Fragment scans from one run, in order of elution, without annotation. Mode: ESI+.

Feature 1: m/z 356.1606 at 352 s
```
    208.1208   100
    356.1624   15
    245.1287   14
    338.1502   8
    86.0970   7
    320.1398   4
    217.1341   4
    226.1048   4
    84.0814   4
    207.1133   4
```

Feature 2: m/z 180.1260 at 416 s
```
    135.0683   100
    180.1261   21
    153.0789   10
```

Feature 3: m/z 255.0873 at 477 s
```
    175.0868   100
    157.0760   11
    230.0927   10
    86.0970   8
    72.0814   5
    184.0873   3
    227.0979   3
```

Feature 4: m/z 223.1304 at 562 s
```
    223.1308   100
    95.0864   15
    92.0368   15
    86.0972   12
    81.0706   11
    207.0320   9
    145.1013   8
    179.1407   8
    165.2108   7
    121.1018   6
```

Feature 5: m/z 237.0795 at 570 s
```
    237.0799   100
    213.0808   47
    56.9656   47
    81.0706   42
    195.0695   38
    57.0344   38
    86.0970   37
    135.1170   35
    121.1014   35
    69.0706   35
```

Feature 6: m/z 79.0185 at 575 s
```
    56.9656   100
    67.5106   70
    58.5054   43
    79.0218   34
    63.9985   29
    53.0394   22
    76.5157   18
    61.0113   7
    53.0031   6
    51.0239   4
```

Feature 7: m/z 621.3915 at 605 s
```
    312.1849   100
    348.1618   28
    330.1960   14
    294.1740   9
    296.1535   4
```

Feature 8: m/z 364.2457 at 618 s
```
    364.2464   100
    86.0971   10
    62.0608   10
    261.2408   6
    58.0660   6
    254.3119   4
    59.0737   3
    247.0928   3
    292.2267   3
    124.0828   3
```

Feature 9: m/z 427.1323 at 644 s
```
    232.0997   100
    148.0217   92
    394.1526   72
    265.0790   41
    117.0577   11
    274.1104   9
    118.0653   7
    427.1307   6
    307.0900   5
    256.1005   5
```

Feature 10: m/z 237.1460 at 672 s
```
    237.1443   100
    95.0864   15
    121.1015   12
    92.0363   11
    109.1021   10
    123.1170   10
    107.0859   9
    81.0705   8
    123.0807   7
    221.2045   7
```

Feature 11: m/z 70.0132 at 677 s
```
    56.9656   100
    67.5106   58
    58.5054   39
```

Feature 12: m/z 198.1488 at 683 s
```
    62.0608   100
    198.1472   70
    119.0857   27
    137.0961   16
    109.1016   11
    95.0861   10
    180.1388   8
    93.0706   7
    91.0546   6
    67.0548   6
```

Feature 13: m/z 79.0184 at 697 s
```
    56.9656   100
    67.5106   67
    58.5054   50
    79.0218   33
    53.0394   23
    63.9986   23
    76.5158   19
    61.0114   7
    53.0031   7
    77.0391   5
```

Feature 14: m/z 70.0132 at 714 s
```
    56.9656   100
    67.5106   59
    58.5054   44
```

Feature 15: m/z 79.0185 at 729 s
```
    56.9656   100
    67.5106   64
    58.5054   49
    79.0219   37
    63.9986   33
    53.0394   23
    76.5159   17
    61.0114   10
    53.0030   7
    77.0393   5
```

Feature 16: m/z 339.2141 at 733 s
```
    339.2148   100
    95.0860   11
    86.0969   9
    138.0549   9
    57.0706   8
    83.0861   8
    97.1015   8
    194.1182   7
    84.0814   7
    69.0706   6
```

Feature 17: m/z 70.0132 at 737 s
```
    56.9656   100
    67.5106   65
    58.5054   46
```

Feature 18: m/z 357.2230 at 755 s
```
    357.2231   100
    62.0607   13
    321.2618   12
    121.1031   5
    86.0969   5
    215.1130   5
    311.0435   4
    60.0359   3
```

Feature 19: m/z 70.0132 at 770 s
```
    56.9656   100
    67.5106   68
    58.5054   47
```

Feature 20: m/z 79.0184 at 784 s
```
    56.9656   100
    67.5107   57
    58.5054   38
    79.0219   38
    53.0395   30
    63.9985   28
    76.5159   19
    61.0114   10
    53.0030   8
    51.0238   4
```

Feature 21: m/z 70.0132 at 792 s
```
    56.9656   100
    67.5106   69
    58.5054   48
```

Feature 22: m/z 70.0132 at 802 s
```
    56.9656   100
    67.5106   60
    58.5054   39
```

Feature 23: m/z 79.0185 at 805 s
```
    56.9656   100
    67.5107   58
    79.0220   41
    58.5054   38
    63.9985   30
    53.0394   28
    76.5159   14
    53.0030   9
    61.0114   8
    51.0238   6
```

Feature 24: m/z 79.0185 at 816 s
```
    56.9656   100
    67.5106   55
    58.5054   42
    63.9985   36
    79.0219   30
    53.0394   25
    76.5158   22
    61.0114   9
    53.0031   9
    68.0125   5
```

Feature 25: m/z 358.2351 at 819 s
```
    85.0291   100
    358.2368   84
    86.0324   39
    60.0816   19
    87.0330   18
    158.0532   6
    61.0850   5
    157.0499   4
    159.0546   4
    196.1786   4
```

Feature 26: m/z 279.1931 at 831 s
```
    279.1932   100
    109.1022   6
    95.0855   6
    109.0654   5
    81.0705   5
    70.0423   4
```

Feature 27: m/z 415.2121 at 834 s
```
    119.0858   100
    353.1684   14
    371.2172   6
```

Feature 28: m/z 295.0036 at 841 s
```
    252.9931   100
    280.9882   74
    295.0038   52
    234.9824   5
```

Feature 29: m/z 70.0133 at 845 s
```
    56.9656   100
    67.5106   60
    58.5054   32
```

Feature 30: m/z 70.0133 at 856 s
```
    56.9656   100
    67.5106   62
    58.5054   37
```

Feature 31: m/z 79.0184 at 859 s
```
    56.9656   100
    67.5106   63
    79.0219   50
    58.5054   45
    63.9985   41
    76.5157   35
    53.0395   26
    53.0029   14
    61.0114   13
    75.0525   5
```

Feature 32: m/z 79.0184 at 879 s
```
    56.9656   100
    67.5106   98
    79.0220   63
    63.9986   50
    58.5054   37
    76.5159   31
    53.0394   27
    61.0114   19
    53.0031   17
    79.0181   8
```

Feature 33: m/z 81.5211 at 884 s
```
    56.9656   100
    79.0549   62
    53.0394   15
    53.0030   4
    54.0347   3
```

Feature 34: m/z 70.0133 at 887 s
```
    56.9656   100
    67.5107   63
    58.5054   50
```

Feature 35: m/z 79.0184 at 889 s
```
    56.9656   100
    79.0219   56
    67.5106   49
    63.9986   47
    53.0395   32
    58.5054   31
    76.5159   20
    53.0030   16
    61.0113   13
    55.0187   7
```

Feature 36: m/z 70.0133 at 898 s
```
    56.9656   100
    67.5107   64
    58.5054   33
```

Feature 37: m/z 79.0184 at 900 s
```
    56.9656   100
    67.5106   73
    58.5053   56
    63.9985   50
    79.0219   50
    53.0394   35
    76.5158   31
    53.0030   15
    61.0117   13
    51.0236   8
```

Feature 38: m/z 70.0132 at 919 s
```
    56.9656   100
    67.5106   58
    58.5054   32
```

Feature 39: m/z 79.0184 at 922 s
```
    56.9656   100
    79.0218   65
    67.5106   63
    63.9986   62
    53.0394   42
    58.5055   31
    76.5159   30
    53.0030   18
    61.0114   17
    75.1560   6
```

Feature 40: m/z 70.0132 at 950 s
```
    56.9656   100
    67.5106   67
    58.5054   49
```

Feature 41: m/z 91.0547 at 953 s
```
    91.0548   100
    56.9656   23
    65.0393   15
    79.0186   2
    64.9752   1
```

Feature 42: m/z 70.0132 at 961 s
```
    56.9656   100
    67.5107   52
    58.5054   37
```

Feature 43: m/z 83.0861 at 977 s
```
    55.0551   100
    53.0030   4
    83.0863   4
```

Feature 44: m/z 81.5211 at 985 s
```
    56.9656   100
    79.0549   60
    53.0394   14
    53.0032   5
```

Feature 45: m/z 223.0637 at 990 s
```
    146.0809   100
    202.2068   95
    65.9834   86
    56.0285   85
```

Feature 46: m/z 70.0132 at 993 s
```
    56.9656   100
    67.5106   69
    58.5054   44
    51.7659   4
```

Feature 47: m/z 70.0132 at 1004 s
```
    56.9656   100
    67.5106   72
    58.5054   54
    58.5026   8
    51.8155   5
    56.0285   5
    50.9626   4
```

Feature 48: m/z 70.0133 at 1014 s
```
    56.9656   100
    67.5106   87
    58.5054   41
    67.3343   6
    58.2340   5
```

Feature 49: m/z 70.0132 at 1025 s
```
    56.9656   100
    67.5106   62
    58.5054   44
    56.5655   5
    55.2203   4
```

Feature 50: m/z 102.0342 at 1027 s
```
    56.9656   100
    79.0185   27
    70.0133   15
    88.0237   9
    84.0894   5
    60.9584   3
```

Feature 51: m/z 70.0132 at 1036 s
```
    56.9656   100
    67.5106   83
    58.5055   40
    57.9357   12
```

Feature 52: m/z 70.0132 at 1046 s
```
    56.9656   100
    67.5106   66
    58.5054   48
    59.0972   5
    53.7218   5
```

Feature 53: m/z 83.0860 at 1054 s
```
    55.0550   100
    53.0030   5
    83.0863   3
```

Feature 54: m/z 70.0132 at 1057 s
```
    56.9656   100
    67.5106   61
    58.5054   50
    57.9356   8
    52.9112   5
```

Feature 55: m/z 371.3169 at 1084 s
```
    184.0735   100
    250.2531   52
    73.0475   27
    285.0099   27
    91.0579   26
    86.0970   16
    251.2561   8
    57.0707   7
    125.0001   7
    236.2366   6
```

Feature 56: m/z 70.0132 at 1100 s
```
    56.9656   100
    67.5106   67
    58.5054   47
    57.9355   7
    67.5963   6
    62.1785   5
    51.4750   5
```

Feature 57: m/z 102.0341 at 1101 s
```
    56.9656   100
    79.0185   27
    70.0133   17
    88.0237   8
    84.0895   4
    60.9585   3
    74.0607   3
    61.0404   3
```

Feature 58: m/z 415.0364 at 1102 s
```
    344.9768   100
    91.0579   90
    73.0475   86
    184.0739   14
    326.9661   9
    415.0385   8
    61.0112   5
    86.0968   5
    362.3341   4
    109.0595   3
```

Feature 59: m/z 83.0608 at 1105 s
```
    55.0551   100
    83.0610   14
    53.0031   7
    60.9585   3
```

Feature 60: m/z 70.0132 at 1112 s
```
    56.9656   100
    67.5107   50
    58.5054   33
    50.3906   8
    58.4095   6
    53.6856   5
```

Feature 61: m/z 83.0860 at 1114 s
```
    55.0550   100
    53.0030   6
    53.0394   5
    83.0863   4
```

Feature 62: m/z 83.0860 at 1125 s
```
    55.0551   100
    53.0030   7
    83.0860   6
    53.0395   3
    60.9586   3
```

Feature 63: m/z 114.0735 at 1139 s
```
    72.9378   100
    90.9482   38
    71.0298   25
    73.0475   25
    91.0579   22
    62.0245   6
    80.0350   4
    72.0814   4
    79.0551   3
```

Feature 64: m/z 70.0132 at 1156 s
```
    56.9656   100
    67.5106   66
    58.5054   38
    57.9355   19
    58.1208   9
```

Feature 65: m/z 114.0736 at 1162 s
```
    72.9379   100
    90.9483   38
    73.0476   26
    91.0580   25
    71.0299   21
    79.0548   4
    62.0245   3
```

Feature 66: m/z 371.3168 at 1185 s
```
    184.0735   100
    250.2529   57
    91.0579   32
    73.0475   31
    285.0099   29
    86.0970   15
    236.2374   8
    251.2567   7
    124.9999   7
    185.0771   6
```

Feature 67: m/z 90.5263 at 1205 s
```
    56.9656   100
    88.0049   86
    57.9356   69
    65.0394   54
```

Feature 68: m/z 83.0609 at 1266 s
```
    55.0550   100
    83.0610   65
    74.0606   5
```

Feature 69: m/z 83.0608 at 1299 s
```
    55.0551   100
    83.0610   51
    76.1044   5
```

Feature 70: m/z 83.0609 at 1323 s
```
    83.0610   100
    55.0551   68
    72.9377   13
    52.0385   5
```

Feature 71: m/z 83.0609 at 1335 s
```
    83.0610   100
    55.0551   56
    72.9379   9
    61.0064   4
```

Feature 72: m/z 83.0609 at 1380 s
```
    83.0610   100
    55.0551   28
    61.5289   5
    73.7202   5
```

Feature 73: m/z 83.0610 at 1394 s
```
    83.0610   100
    55.0550   39
    65.7948   5
    52.5773   4
```

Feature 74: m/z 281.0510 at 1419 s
```
    281.0516   100
    266.9984   17
    89.9446   11
    127.3168   10
    72.7192   8
    70.4987   8
    54.4072   7
```

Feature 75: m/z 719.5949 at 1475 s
```
    719.5941   100
    57.0706   18
    71.0862   13
    85.1020   9
    380.2089   8
    242.2802   8
    51.0216   5
```

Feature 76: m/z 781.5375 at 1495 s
```
    184.0736   100
    781.5371   50
    185.0771   12
    146.9821   8
    86.0971   7
```

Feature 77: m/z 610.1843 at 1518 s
```
    355.0703   100
    285.0101   95
    73.0474   67
    91.0580   66
    299.0623   61
    239.0957   44
    167.0556   30
    221.0842   24
    149.0458   24
    344.9769   18
```

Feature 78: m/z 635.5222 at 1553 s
```
    635.5236   100
    575.5040   24
    92.0304   12
    259.1945   4
```

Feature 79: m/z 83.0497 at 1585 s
```
    83.0498   100
    55.0551   41
    56.5513   2
    75.1233   2
    57.9823   2
    73.2137   2
    67.5820   2
    58.6638   1
    53.6486   1
```

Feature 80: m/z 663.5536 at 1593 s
```
    663.5541   100
    250.2527   27
    251.2570   16
    603.5335   14
    92.0379   10
    238.2528   9
    268.2628   6
    239.2567   6
    239.1410   5
    606.5361   5
```

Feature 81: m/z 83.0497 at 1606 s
```
    83.0498   100
    55.0551   51
    53.0394   3
    56.9345   2
```

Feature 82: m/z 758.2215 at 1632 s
```
    299.0620   100
    359.0286   60
    91.0579   41
    167.0555   41
    149.0450   35
    73.0474   33
    239.0951   28
    225.0431   26
    344.9765   22
    281.0511   21
```

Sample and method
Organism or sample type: Caenorhabditis elegans
Acquired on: Q Exactive HF
Method: MS2 acquisition: top5
Material: spent medium (exo-metabolome)
Genotype: glo-1 null mutant
Data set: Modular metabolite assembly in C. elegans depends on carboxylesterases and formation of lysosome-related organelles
